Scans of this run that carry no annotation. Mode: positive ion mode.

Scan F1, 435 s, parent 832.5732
829.5521   999
828.5511   880
645.4872   379
184.0747   345
770.4861   318
830.5603   308
769.4758   258
832.5836   198
646.4883   168
623.4998   78
86.0975   56
771.4744   49
830.6716   47
770.4103   46
647.5093   44
668.6496   41
95.9990   38
430.9102   38

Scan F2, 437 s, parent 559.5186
559.5215   999
90.9776   166
557.4505   144
322.8202   130
96.9212   110
557.5266   110
230.9844   102
342.7805   91
421.2241   91
177.1149   88
511.1057   88
394.7999   86
505.2878   86
390.9013   83
311.0146   80
408.8742   77
516.3176   77
557.4030   77

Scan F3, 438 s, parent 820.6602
371.1295   999
199.0617   913
818.6030   879
225.1657   689
818.5495   568
180.1183   551
325.1363   551
350.8102   551
605.2668   551
349.0121   500
395.8285   500
424.8407   500
226.9508   482
400.2001   482
192.9082   448
572.9630   448
645.5020   448
447.8633   431

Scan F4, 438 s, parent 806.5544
184.0743   999
804.5521   139
146.9834   48
745.4788   43
803.6032   37
621.4823   34
746.4706   23
186.0773   22
802.5408   14
462.6862   14
622.4824   14
184.0423   13
87.0934   13
302.8760   12
259.9121   12
639.5554   12
749.5060   12
184.8517   11

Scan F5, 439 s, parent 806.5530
184.0753   999
804.5585   154
185.0762   52
124.9999   51
86.0956   37
146.9843   34
803.6050   29
621.4929   26
166.0665   18
803.5415   17
104.1099   15
622.4908   14
599.5197   13
640.5333   12
623.5046   10

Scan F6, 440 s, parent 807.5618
184.0747   999
807.5701   123
124.9991   49
185.0775   48
146.9838   44
805.5551   44
804.5493   41
186.0802   36
86.0957   20
745.4813   16
496.3499   13
622.4871   12
747.4935   11
621.4830   11

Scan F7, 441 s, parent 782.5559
184.0754   999
125.0011   67
779.5362   41
778.5347   40
780.5462   35
579.3818   33
153.0524   24
779.6332   24
442.6927   23
184.8887   22
171.0873   21
124.0851   20
598.5730   20
185.0765   19
241.9665   19
329.2338   19
452.3094   19
780.6749   19

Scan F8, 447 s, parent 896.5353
828.5529   999
645.4869   767
829.5548   645
896.5425   623
769.4716   430
146.9804   395
770.4785   389
226.9523   246
623.5016   235
646.4895   234
352.9044   165
725.5667   126
129.0721   120
652.5905   115
771.5038   113
829.4799   109
305.9784   102
647.4882   87

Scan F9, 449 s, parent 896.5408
828.5616   999
829.5522   747
645.4827   632
769.4805   560
896.5392   476
646.4829   445
146.9835   398
770.4755   339
830.5491   237
830.5932   205
171.0389   159
623.5071   156
666.4707   156
252.8748   152
538.9642   152
362.9291   146
692.8377   146
131.0845   137

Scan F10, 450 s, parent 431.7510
184.0780   999
124.9999   643
86.0949   637
419.2520   622
192.0227   506
382.1698   506
163.0152   472
187.0073   410
233.0794   404
209.0191   370
170.9962   335
181.0248   335
91.0543   322
385.1620   322
218.0383   301
223.0249   294
349.7078   294
176.9032   287

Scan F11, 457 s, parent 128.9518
128.9514   999
89.9415   99
114.9749   78
86.9549   71
118.9454   69
112.9522   61
118.9709   59
100.9538   44

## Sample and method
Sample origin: Homo sapiens
Acquired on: maXis
Preparation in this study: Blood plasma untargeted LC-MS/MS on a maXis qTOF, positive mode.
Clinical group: before antibiotics
Method: LC-MS/MS positive mode maXis
Time: 240 min after dosing
Treatment: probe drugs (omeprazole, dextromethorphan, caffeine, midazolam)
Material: blood plasma
Study: INN - Drug Metabolism Blood
MassIVE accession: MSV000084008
